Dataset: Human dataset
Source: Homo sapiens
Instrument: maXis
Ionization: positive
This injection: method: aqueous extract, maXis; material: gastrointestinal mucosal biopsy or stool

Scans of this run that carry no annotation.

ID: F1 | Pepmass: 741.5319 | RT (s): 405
m/z | I(rel)
110.070 | 2465
120.082 | 7476
129.101 | 10000
130.067 | 3328
136.076 | 4722
159.089 | 3162
173.129 | 3430
187.074 | 2300
189.101 | 2382
226.117 | 2505
248.103 | 2444
262.120 | 2300
280.175 | 2484
286.137 | 2361
301.144 | 2690
469.227 | 2607
517.328 | 2588
529.276 | 3328

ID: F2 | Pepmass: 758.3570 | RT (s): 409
m/z | I(rel)
110.072 | 6738
120.082 | 9429
129.101 | 10000
136.077 | 7192
185.164 | 5811
201.126 | 6953
207.110 | 3357
209.099 | 4358
211.142 | 3286
231.116 | 3025
235.120 | 2810
237.132 | 3809
240.131 | 2715
286.106 | 2930
367.160 | 3311
404.217 | 2856
511.801 | 2930
563.829 | 3357

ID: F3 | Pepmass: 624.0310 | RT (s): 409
m/z | I(rel)
331.952 | 229
351.959 | 220
393.969 | 477
413.977 | 320
415.972 | 280
455.986 | 423
475.993 | 377
477.988 | 596
540.005 | 1879
541.006 | 250
558.017 | 466
622.029 | 10000
624.034 | 325

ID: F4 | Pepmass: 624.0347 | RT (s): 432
m/z | I(rel)
393.969 | 408
413.977 | 210
415.972 | 237
455.987 | 295
475.994 | 364
477.989 | 642
540.005 | 1484
541.010 | 262
558.016 | 514
622.030 | 10000
624.031 | 291

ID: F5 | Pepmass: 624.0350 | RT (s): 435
m/z | I(rel)
331.952 | 274
393.970 | 300
413.976 | 256
415.971 | 232
455.988 | 415
475.991 | 315
477.988 | 784
540.005 | 1531
541.011 | 287
558.016 | 738
622.029 | 10000
624.033 | 236

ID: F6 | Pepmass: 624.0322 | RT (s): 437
m/z | I(rel)
331.952 | 286
393.969 | 386
415.971 | 212
455.986 | 358
475.993 | 352
477.989 | 630
540.006 | 1401
541.009 | 221
558.016 | 494
622.030 | 10000
624.036 | 245

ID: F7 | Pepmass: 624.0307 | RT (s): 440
m/z | I(rel)
331.954 | 249
351.959 | 235
393.971 | 489
413.976 | 255
415.971 | 252
455.986 | 400
475.994 | 348
477.989 | 658
540.004 | 1707
541.009 | 292
558.017 | 524
622.029 | 10000
624.031 | 412

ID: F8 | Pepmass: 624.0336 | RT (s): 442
m/z | I(rel)
393.970 | 484
413.974 | 282
455.986 | 218
475.993 | 383
477.989 | 657
540.005 | 1531
541.007 | 273
558.016 | 508
622.029 | 10000
624.033 | 234

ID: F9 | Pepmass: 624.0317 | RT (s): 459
m/z | I(rel)
331.954 | 210
393.968 | 290
413.977 | 218
455.986 | 330
457.981 | 212
475.992 | 367
477.988 | 565
540.004 | 1392
558.016 | 440
622.029 | 10000
624.032 | 257

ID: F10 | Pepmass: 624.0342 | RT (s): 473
m/z | I(rel)
289.942 | 205
331.954 | 271
393.969 | 477
413.978 | 391
415.972 | 261
455.988 | 271
475.993 | 455
477.988 | 688
540.005 | 1461
541.004 | 231
558.014 | 428
622.029 | 10000
624.035 | 407

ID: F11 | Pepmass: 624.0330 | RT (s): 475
m/z | I(rel)
331.953 | 258
393.970 | 485
413.977 | 255
415.970 | 284
455.987 | 374
475.993 | 449
477.986 | 544
540.005 | 1438
558.015 | 499
622.029 | 10000
624.035 | 282

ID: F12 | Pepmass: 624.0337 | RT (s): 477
m/z | I(rel)
289.943 | 297
331.953 | 247
351.958 | 201
393.969 | 483
413.975 | 259
415.972 | 217
455.988 | 436
475.993 | 414
477.987 | 640
540.005 | 1814
558.016 | 656
622.029 | 10000
624.032 | 343

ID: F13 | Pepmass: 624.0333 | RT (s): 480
m/z | I(rel)
331.953 | 283
393.970 | 501
413.976 | 260
415.971 | 244
455.989 | 422
475.992 | 291
477.989 | 721
540.006 | 1448
541.007 | 245
558.016 | 560
622.029 | 10000
624.037 | 274

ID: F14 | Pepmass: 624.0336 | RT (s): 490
m/z | I(rel)
331.953 | 323
393.969 | 439
413.974 | 360
455.985 | 436
475.993 | 415
477.988 | 693
540.007 | 1797
558.016 | 587
622.029 | 10000
624.033 | 356

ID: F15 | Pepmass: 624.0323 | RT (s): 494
m/z | I(rel)
393.970 | 399
413.977 | 316
415.971 | 293
455.987 | 352
475.994 | 418
477.989 | 684
540.006 | 1899
541.006 | 256
558.016 | 677
622.029 | 10000
624.032 | 295

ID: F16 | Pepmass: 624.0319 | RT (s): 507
m/z | I(rel)
331.954 | 257
351.958 | 213
393.969 | 431
413.978 | 262
455.989 | 269
475.993 | 360
477.990 | 630
540.004 | 1613
541.006 | 302
558.014 | 492
622.028 | 10000
624.033 | 349

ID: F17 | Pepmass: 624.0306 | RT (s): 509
m/z | I(rel)
331.951 | 231
393.968 | 443
413.977 | 304
415.973 | 276
455.987 | 437
475.991 | 446
477.989 | 585
540.005 | 1577
558.015 | 544
622.029 | 10000
624.034 | 305

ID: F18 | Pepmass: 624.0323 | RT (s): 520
m/z | I(rel)
331.954 | 312
351.957 | 208
393.969 | 395
413.975 | 258
415.970 | 234
455.987 | 318
475.994 | 358
477.989 | 604
540.005 | 1711
541.005 | 215
558.016 | 500
622.029 | 10000
624.034 | 249

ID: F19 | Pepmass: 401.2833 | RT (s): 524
m/z | I(rel)
115.964 | 10000
117.959 | 5108
126.967 | 3454
128.901 | 2592
131.976 | 2628
201.888 | 2735
247.933 | 3598
271.927 | 3347
287.951 | 2771
296.289 | 2950
313.949 | 2664
317.818 | 2843
340.329 | 2628
341.170 | 2735
373.959 | 2843
375.951 | 2699
393.967 | 4498
395.959 | 2628

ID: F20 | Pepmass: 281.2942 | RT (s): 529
m/z | I(rel)
91.058 | 709
95.085 | 671
97.080 | 642
143.089 | 671
154.152 | 652
156.890 | 2032
167.152 | 729
174.899 | 1055
192.003 | 690
192.908 | 1160
199.012 | 623
208.883 | 1016
218.868 | 729
236.986 | 834
251.116 | 623
252.050 | 671
254.914 | 662
281.294 | 10000

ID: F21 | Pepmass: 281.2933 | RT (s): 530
m/z | I(rel)
97.076 | 1156
137.960 | 630
156.888 | 1285
158.887 | 664
174.901 | 1415
179.090 | 569
181.130 | 552
182.896 | 699
186.016 | 535
189.858 | 768
193.906 | 518
194.918 | 690
195.179 | 569
208.878 | 587
231.068 | 518
231.905 | 742
233.916 | 544
281.294 | 10000

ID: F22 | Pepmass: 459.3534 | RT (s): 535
m/z | I(rel)
136.057 | 947
137.132 | 1072
152.056 | 962
162.989 | 994
169.044 | 931
182.140 | 1010
190.949 | 1041
245.014 | 1041
262.136 | 1010
286.738 | 994
322.130 | 947
335.058 | 1025
339.801 | 1104
343.199 | 1010
374.825 | 1278
409.176 | 1057
440.820 | 1010
459.352 | 10000

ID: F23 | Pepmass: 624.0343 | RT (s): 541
m/z | I(rel)
331.951 | 212
393.970 | 363
413.977 | 296
415.972 | 235
455.985 | 342
475.991 | 433
477.989 | 659
540.006 | 1427
558.015 | 462
622.029 | 10000
624.031 | 415

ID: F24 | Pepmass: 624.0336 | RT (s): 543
m/z | I(rel)
289.940 | 212
331.952 | 225
351.961 | 242
393.969 | 450
413.976 | 344
415.974 | 385
455.984 | 456
475.994 | 446
477.988 | 729
540.005 | 1675
558.016 | 625
622.029 | 10000
624.032 | 348

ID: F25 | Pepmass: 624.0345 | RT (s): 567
m/z | I(rel)
331.950 | 283
393.968 | 397
413.972 | 261
415.971 | 243
455.985 | 278
475.992 | 403
477.987 | 598
540.003 | 1584
541.008 | 229
558.015 | 395
622.029 | 10000
624.033 | 406

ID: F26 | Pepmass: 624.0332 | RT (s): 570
m/z | I(rel)
331.950 | 226
393.969 | 330
413.975 | 323
415.972 | 253
455.985 | 362
475.991 | 344
477.989 | 740
540.005 | 1389
558.014 | 627
622.030 | 10000
624.033 | 322

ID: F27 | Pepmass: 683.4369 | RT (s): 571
m/z | I(rel)
110.073 | 980
169.010 | 1013
203.865 | 1080
298.214 | 1030
307.224 | 1063
347.799 | 1063
366.136 | 964
380.829 | 980
394.961 | 1030
465.796 | 1063
481.263 | 1063
484.679 | 1030
545.567 | 997
561.396 | 1229
568.360 | 1395
575.285 | 997
622.040 | 1511
683.432 | 10000

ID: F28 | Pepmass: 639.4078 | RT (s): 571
m/z | I(rel)
149.023 | 811
173.977 | 663
267.997 | 663
282.029 | 709
292.040 | 743
327.228 | 960
328.224 | 685
335.114 | 1177
337.205 | 846
441.121 | 720
454.794 | 674
470.876 | 674
490.377 | 811
496.527 | 720
561.399 | 1143
564.608 | 674
570.684 | 743
639.410 | 10000

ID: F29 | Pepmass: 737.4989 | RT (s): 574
m/z | I(rel)
91.060 | 901
129.099 | 635
175.132 | 931
179.987 | 645
196.079 | 757
250.141 | 717
349.235 | 635
395.048 | 880
486.905 | 676
489.510 | 706
542.016 | 635
581.188 | 686
588.707 | 655
603.851 | 737
604.388 | 717
626.877 | 676
714.057 | 655
737.504 | 10000

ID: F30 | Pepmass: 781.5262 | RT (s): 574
m/z | I(rel)
109.106 | 1450
120.082 | 3838
130.070 | 1748
152.140 | 1450
159.107 | 1450
173.126 | 1343
175.077 | 1514
219.061 | 1428
223.151 | 1428
263.132 | 1471
343.232 | 1556
390.659 | 1385
481.407 | 1365
557.813 | 1343
595.993 | 1620
675.436 | 1536
701.671 | 1450
781.521 | 10000

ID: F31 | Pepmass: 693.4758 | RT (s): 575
m/z | I(rel)
129.104 | 477
135.089 | 462
140.071 | 585
149.037 | 455
185.125 | 462
213.079 | 520
226.151 | 448
227.085 | 448
301.147 | 549
344.153 | 477
371.224 | 462
443.767 | 462
454.141 | 477
478.302 | 455
483.848 | 469
497.852 | 469
623.031 | 484
693.474 | 10000

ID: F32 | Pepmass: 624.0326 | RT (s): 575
m/z | I(rel)
331.952 | 260
393.970 | 394
415.969 | 402
455.987 | 301
475.991 | 391
477.988 | 782
540.005 | 1400
541.010 | 280
558.015 | 546
622.029 | 10000
624.030 | 236

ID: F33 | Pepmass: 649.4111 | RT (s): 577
m/z | I(rel)
107.958 | 403
119.088 | 567
136.056 | 403
234.990 | 437
235.051 | 417
273.920 | 403
276.925 | 478
323.215 | 635
325.202 | 478
335.105 | 451
365.123 | 403
419.097 | 410
442.775 | 430
464.783 | 403
484.778 | 403
585.259 | 417
647.153 | 424
649.410 | 10000

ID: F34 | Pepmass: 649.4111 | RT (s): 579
m/z | I(rel)
149.012 | 1139
166.083 | 764
205.140 | 864
270.823 | 801
290.016 | 789
297.045 | 1689
301.123 | 1014
314.975 | 776
337.087 | 801
369.159 | 764
392.986 | 789
401.993 | 826
509.991 | 814
538.838 | 826
552.891 | 776
624.698 | 801
631.883 | 889
649.410 | 10000

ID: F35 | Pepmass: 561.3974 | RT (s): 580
m/z | I(rel)
149.023 | 338
159.080 | 357
228.044 | 388
283.171 | 418
338.805 | 424
360.997 | 375
370.960 | 332
373.118 | 375
380.736 | 338
402.315 | 338
409.238 | 332
437.929 | 357
461.998 | 332
470.678 | 351
487.686 | 388
512.331 | 511
518.776 | 412
561.396 | 10000

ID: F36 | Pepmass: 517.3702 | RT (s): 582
m/z | I(rel)
140.988 | 332
156.011 | 480
161.056 | 317
209.152 | 317
213.059 | 332
233.187 | 1890
269.333 | 317
272.868 | 322
306.812 | 327
327.227 | 516
335.830 | 347
339.223 | 342
361.099 | 317
399.291 | 327
418.879 | 327
438.778 | 352
492.509 | 337
517.369 | 10000

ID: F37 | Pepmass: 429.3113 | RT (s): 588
m/z | I(rel)
133.935 | 828
140.119 | 895
155.986 | 794
193.018 | 772
209.111 | 727
212.050 | 739
224.066 | 727
251.065 | 705
294.920 | 794
311.285 | 2159
322.213 | 739
325.325 | 760
333.080 | 693
339.294 | 693
340.217 | 1566
358.234 | 794
409.356 | 760
429.312 | 10000

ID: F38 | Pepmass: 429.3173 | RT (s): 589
m/z | I(rel)
175.064 | 1046
181.053 | 1046
187.012 | 967
197.892 | 1394
228.035 | 1046
233.902 | 967
238.058 | 1616
239.037 | 1204
269.157 | 1046
283.014 | 1062
289.820 | 1110
289.870 | 983
311.295 | 1489
322.215 | 1094
324.320 | 1600
339.212 | 983
421.729 | 1204
429.315 | 10000

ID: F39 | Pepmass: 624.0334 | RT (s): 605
m/z | I(rel)
351.960 | 238
393.969 | 378
415.975 | 222
455.987 | 392
475.993 | 309
477.989 | 583
540.006 | 1213
541.008 | 307
558.016 | 501
622.031 | 10000
624.037 | 291

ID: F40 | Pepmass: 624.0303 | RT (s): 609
m/z | I(rel)
331.953 | 234
393.968 | 488
413.977 | 237
415.972 | 288
455.987 | 420
475.995 | 351
477.990 | 662
540.006 | 1483
541.006 | 296
558.012 | 565
622.029 | 10000
624.031 | 387

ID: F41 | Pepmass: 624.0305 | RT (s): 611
m/z | I(rel)
331.952 | 329
393.969 | 347
413.975 | 260
415.971 | 257
455.984 | 347
475.992 | 336
477.987 | 649
540.006 | 1838
541.008 | 342
558.017 | 488
622.030 | 10000
624.035 | 406

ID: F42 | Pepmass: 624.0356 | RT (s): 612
m/z | I(rel)
331.953 | 319
393.970 | 258
413.977 | 244
415.972 | 232
455.985 | 282
475.992 | 387
477.989 | 724
540.006 | 1528
541.006 | 221
558.016 | 489
622.029 | 10000
624.031 | 252

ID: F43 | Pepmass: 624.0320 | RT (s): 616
m/z | I(rel)
331.955 | 247
351.957 | 255
393.970 | 466
413.976 | 361
415.971 | 356
455.987 | 482
475.992 | 374
477.988 | 637
540.005 | 1655
541.008 | 208
558.016 | 632
622.029 | 10000
624.034 | 301

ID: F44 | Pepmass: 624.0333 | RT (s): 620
m/z | I(rel)
269.937 | 207
331.954 | 244
393.970 | 438
413.975 | 305
415.971 | 304
455.986 | 323
475.992 | 415
477.988 | 775
540.004 | 1638
541.009 | 262
558.014 | 525
622.029 | 10000
624.031 | 251

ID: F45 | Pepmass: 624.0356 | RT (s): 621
m/z | I(rel)
351.960 | 206
393.968 | 273
413.977 | 337
415.972 | 222
455.987 | 234
475.994 | 247
477.988 | 564
540.004 | 1541
558.017 | 430
622.028 | 10000
624.033 | 347

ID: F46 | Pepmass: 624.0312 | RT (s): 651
m/z | I(rel)
351.959 | 200
393.970 | 402
413.975 | 341
415.968 | 219
455.986 | 309
475.992 | 305
477.989 | 645
540.005 | 1606
558.018 | 522
622.028 | 10000
624.037 | 294

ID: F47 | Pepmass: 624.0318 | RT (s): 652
m/z | I(rel)
331.952 | 211
393.968 | 386
415.971 | 241
455.987 | 406
475.992 | 260
477.988 | 543
540.005 | 1421
541.006 | 208
558.015 | 671
622.029 | 10000
624.027 | 397

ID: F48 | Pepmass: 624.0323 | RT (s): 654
m/z | I(rel)
269.936 | 226
331.949 | 262
351.959 | 224
393.972 | 673
413.975 | 266
415.970 | 211
455.985 | 303
457.981 | 240
475.993 | 477
477.989 | 650
540.005 | 1470
558.016 | 573
622.028 | 10000

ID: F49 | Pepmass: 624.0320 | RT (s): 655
m/z | I(rel)
351.963 | 214
393.968 | 453
413.978 | 242
455.986 | 419
475.995 | 482
477.989 | 687
540.004 | 1467
541.006 | 247
558.017 | 398
622.029 | 10000
624.030 | 332

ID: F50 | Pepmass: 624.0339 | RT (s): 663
m/z | I(rel)
393.969 | 373
415.970 | 248
455.988 | 364
475.991 | 303
477.989 | 553
540.005 | 1190
541.009 | 262
558.017 | 511
622.029 | 10000
624.032 | 280

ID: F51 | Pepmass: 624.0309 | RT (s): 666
m/z | I(rel)
331.952 | 290
393.971 | 421
413.975 | 344
415.972 | 270
455.985 | 369
475.992 | 354
477.986 | 651
540.004 | 1699
541.008 | 243
558.017 | 600
622.029 | 10000
624.032 | 271

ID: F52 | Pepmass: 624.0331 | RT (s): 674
m/z | I(rel)
331.953 | 262
351.958 | 209
393.970 | 447
413.975 | 280
415.973 | 229
455.986 | 405
457.983 | 207
475.991 | 406
477.988 | 594
540.005 | 1602
558.016 | 455
622.030 | 10000
624.034 | 275

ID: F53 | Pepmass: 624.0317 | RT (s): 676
m/z | I(rel)
331.950 | 279
393.971 | 473
413.974 | 260
415.972 | 324
455.987 | 278
475.996 | 555
477.988 | 614
540.006 | 1429
558.016 | 546
622.030 | 10000
624.035 | 392

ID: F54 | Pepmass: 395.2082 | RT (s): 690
m/z | I(rel)
116.980 | 2981
130.996 | 3550
155.030 | 3760
158.990 | 6582
160.982 | 3162
170.989 | 8682
173.006 | 8672
174.985 | 10000
176.980 | 4138
184.978 | 6279
185.002 | 4985
186.998 | 3220
189.000 | 6738
195.058 | 4487
198.995 | 4316
199.020 | 5186
313.156 | 5625
349.178 | 3389

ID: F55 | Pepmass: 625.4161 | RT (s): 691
m/z | I(rel)
198.027 | 263
289.933 | 267
310.150 | 511
351.952 | 357
393.957 | 566
413.959 | 412
415.959 | 435
455.969 | 282
475.977 | 557
477.978 | 359
478.969 | 260
539.987 | 1489
540.989 | 874
558.002 | 596
558.997 | 273
622.010 | 10000
623.013 | 4158
623.094 | 314

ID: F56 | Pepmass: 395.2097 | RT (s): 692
m/z | I(rel)
130.996 | 2773
156.975 | 3284
158.990 | 5010
167.033 | 2732
170.990 | 6172
173.006 | 4661
174.985 | 10000
176.981 | 3464
184.981 | 2937
185.005 | 6089
187.020 | 3110
188.999 | 5942
195.061 | 2625
198.995 | 3259
199.020 | 2839
313.157 | 3804
331.168 | 2517
349.178 | 2773

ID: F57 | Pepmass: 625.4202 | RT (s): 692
m/z | I(rel)
125.988 | 309
184.007 | 287
245.924 | 271
247.925 | 252
289.936 | 268
310.151 | 413
353.944 | 243
393.960 | 628
413.962 | 712
416.962 | 293
475.985 | 490
477.979 | 679
478.972 | 486
539.993 | 1597
540.993 | 871
557.999 | 756
622.015 | 10000
623.014 | 3857

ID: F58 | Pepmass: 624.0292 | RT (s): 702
m/z | I(rel)
351.958 | 205
393.967 | 286
413.979 | 296
455.984 | 368
475.993 | 332
477.988 | 713
540.003 | 1273
558.015 | 492
622.029 | 10000

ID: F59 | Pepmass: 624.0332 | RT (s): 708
m/z | I(rel)
331.952 | 245
393.968 | 398
413.979 | 289
455.989 | 293
475.990 | 373
477.988 | 558
540.006 | 1467
558.014 | 583
622.029 | 10000
624.031 | 340

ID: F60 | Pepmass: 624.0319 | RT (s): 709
m/z | I(rel)
331.956 | 250
393.968 | 477
413.975 | 242
415.970 | 287
455.988 | 310
475.996 | 587
477.990 | 641
540.005 | 1388
541.006 | 230
558.014 | 665
622.029 | 10000
624.033 | 323

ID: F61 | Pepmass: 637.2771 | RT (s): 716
m/z | I(rel)
147.110 | 1458
148.116 | 853
239.039 | 962
327.213 | 629
337.010 | 3643
338.012 | 520
355.046 | 508
371.201 | 514
393.069 | 3708
394.072 | 629
469.092 | 1161
525.159 | 3230
526.162 | 2268
565.171 | 659
581.217 | 10000
582.217 | 3110
583.227 | 514
637.279 | 2903

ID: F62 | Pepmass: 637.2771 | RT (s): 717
m/z | I(rel)
147.109 | 1616
239.035 | 1013
283.099 | 467
295.094 | 467
337.009 | 4324
338.012 | 609
352.762 | 452
393.068 | 4585
394.068 | 1155
469.098 | 1415
470.118 | 614
525.156 | 4717
526.156 | 2128
527.169 | 707
581.218 | 10000
582.219 | 4138
583.221 | 654
637.273 | 3586

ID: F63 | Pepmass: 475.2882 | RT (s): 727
m/z | I(rel)
112.936 | 707
175.007 | 1262
238.063 | 653
250.970 | 980
251.042 | 10000
252.047 | 1066
305.017 | 696
306.954 | 762
307.101 | 4397
308.104 | 958
309.102 | 707
314.818 | 762
352.697 | 718
363.161 | 3906
364.167 | 2449
388.777 | 773
410.221 | 685
427.358 | 751

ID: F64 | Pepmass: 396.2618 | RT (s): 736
m/z | I(rel)
130.998 | 3149
155.035 | 3088
156.976 | 5439
170.994 | 3865
173.007 | 2803
174.988 | 3948
176.984 | 4253
181.048 | 3271
189.005 | 3762
200.992 | 3210
229.155 | 10000
230.155 | 4009
257.183 | 3762
283.131 | 4785
323.197 | 3845
339.196 | 3640
379.262 | 4172
381.243 | 3435

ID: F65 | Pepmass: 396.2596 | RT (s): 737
m/z | I(rel)
111.078 | 3647
115.962 | 4148
116.972 | 4629
156.975 | 3506
159.989 | 2686
168.999 | 3047
170.992 | 3809
174.984 | 4048
176.981 | 2445
181.049 | 2365
190.997 | 2465
229.153 | 10000
244.179 | 3687
313.165 | 2505
323.197 | 3066
339.191 | 2324
379.259 | 6050
381.235 | 3127

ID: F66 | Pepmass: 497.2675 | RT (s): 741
m/z | I(rel)
165.018 | 842
184.065 | 1080
184.986 | 982
187.923 | 842
188.947 | 982
211.032 | 926
222.218 | 870
260.932 | 926
271.109 | 856
271.194 | 842
283.959 | 870
284.965 | 1220
285.200 | 842
287.797 | 856
385.134 | 898
441.208 | 1655
442.210 | 2524
497.269 | 10000

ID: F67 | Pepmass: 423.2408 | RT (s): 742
m/z | I(rel)
116.971 | 2510
152.990 | 2759
156.976 | 2852
158.990 | 10000
167.034 | 2666
170.991 | 5815
172.988 | 3584
173.007 | 6621
174.986 | 7622
181.048 | 7139
185.005 | 3999
186.975 | 2749
189.001 | 4019
199.022 | 4092
201.016 | 2830
341.190 | 6240
343.181 | 2603
359.197 | 2778

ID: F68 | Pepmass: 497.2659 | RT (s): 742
m/z | I(rel)
109.095 | 1218
115.959 | 1749
141.057 | 1166
155.033 | 1321
174.007 | 1183
175.147 | 1304
186.139 | 1406
194.910 | 1287
205.985 | 1201
285.149 | 1252
308.940 | 1098
321.011 | 1115
330.031 | 1063
354.137 | 1149
378.802 | 1115
441.211 | 3242
442.211 | 1183
497.267 | 10000

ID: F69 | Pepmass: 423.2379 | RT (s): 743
m/z | I(rel)
142.996 | 3137
155.011 | 2468
158.991 | 9307
167.031 | 3311
170.989 | 6953
173.005 | 7241
174.985 | 10000
177.000 | 3125
184.980 | 3577
185.006 | 6782
188.999 | 8477
195.061 | 2583
198.995 | 5850
199.022 | 3726
203.019 | 2457
213.036 | 3022
341.189 | 3369
359.200 | 2722

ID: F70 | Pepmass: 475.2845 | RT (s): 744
m/z | I(rel)
80.067 | 471
123.112 | 578
147.110 | 532
187.081 | 502
214.769 | 449
232.079 | 456
235.171 | 532
251.041 | 10000
252.043 | 1794
287.812 | 570
293.264 | 449
307.099 | 3855
308.105 | 1278
350.182 | 449
363.160 | 5103
364.163 | 1202
365.174 | 525
419.222 | 555

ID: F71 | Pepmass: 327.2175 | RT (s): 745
m/z | I(rel)
98.102 | 1276
107.080 | 1973
121.093 | 1361
126.959 | 1190
139.112 | 1293
145.092 | 1174
149.131 | 1599
153.126 | 1616
169.103 | 1207
191.169 | 1157
212.869 | 1837
215.878 | 1956
221.219 | 1190
236.893 | 1649
267.256 | 1565
285.270 | 4099
303.279 | 3826
327.218 | 10000

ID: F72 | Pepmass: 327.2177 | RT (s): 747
m/z | I(rel)
109.094 | 2134
137.129 | 1205
149.057 | 1273
152.138 | 1205
158.152 | 1222
167.133 | 1256
188.176 | 1171
212.875 | 1205
220.874 | 1755
222.857 | 1256
235.884 | 1515
251.903 | 1807
257.255 | 1532
267.263 | 2134
284.288 | 1566
285.272 | 5767
286.270 | 1670
327.216 | 10000

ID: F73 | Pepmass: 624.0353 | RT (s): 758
m/z | I(rel)
331.954 | 259
393.970 | 453
413.979 | 206
415.974 | 262
455.989 | 437
475.994 | 296
477.990 | 543
540.006 | 1503
541.009 | 201
558.021 | 626
622.032 | 10000
624.034 | 241

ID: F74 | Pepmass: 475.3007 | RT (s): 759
m/z | I(rel)
113.126 | 1214
151.867 | 1071
161.023 | 1014
173.086 | 886
192.824 | 886
251.049 | 6216
252.054 | 1428
253.061 | 886
307.018 | 943
307.112 | 10000
307.182 | 900
308.116 | 1428
352.196 | 900
363.173 | 5059
363.249 | 943
364.183 | 2285
419.240 | 1272
436.131 | 914
